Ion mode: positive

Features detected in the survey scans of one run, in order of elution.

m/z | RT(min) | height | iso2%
245.914 | 3.00 | 2.6e3 | -
219.896 | 3.00 | 2.4e3 | -
318.875 | 3.00 | 2.2e3 | -
183.184 | 3.01 | 6.7e3 | -
316.054 | 3.02 | 1.6e4 | -
448.838 | 3.02 | 1.1e4 | -
280.099 | 3.02 | 9.2e3 | -
345.883 | 3.02 | 7.8e3 | -
231.908 | 3.02 | 7.3e3 | -
558.288 | 3.02 | 5.0e3 | -
100.112 | 3.02 | 4.9e3 | -
88.022 | 3.02 | 4.5e3 | -
77.038 | 3.02 | 3.1e3 | -
250.940 | 3.02 | 2.9e3 | -
458.857 | 3.02 | 2.7e3 | -
229.143 | 3.02 | 2.6e3 | -
361.867 | 3.02 | 2.4e3 | -
225.198 | 3.02 | 2.4e3 | -
282.903 | 3.02 | 3.8e3 | -
260.185 | 3.03 | 5.0e3 | -
167.547 | 3.03 | 3.5e3 | -
608.384 | 3.03 | 5.9e3 | -
236.073 | 3.03 | 2.9e3 | -
613.337 | 3.03 | 2.6e3 | -
652.023 | 3.03 | 2.0e3 | -
607.821 | 3.04 | 4.3e3 | -
219.899 | 3.04 | 2.4e3 | -
278.027 | 3.04 | 2.0e3 | -
274.965 | 3.04 | 3.9e3 | -
145.001 | 3.05 | 3.0e3 | -
236.995 | 3.05 | 2.8e3 | -
263.928 | 3.05 | 2.3e3 | -
418.731 | 3.05 | 3.1e3 | -
167.551 | 3.06 | 3.1e3 | -
374.306 | 3.08 | 3.6e3 | -
356.294 | 3.08 | 2.4e3 | -
250.180 | 3.08 | 2.1e3 | -
268.485 | 3.09 | 8.7e3 | -
652.411 | 3.09 | 4.0e3 | -
326.069 | 3.10 | 3.3e3 | -
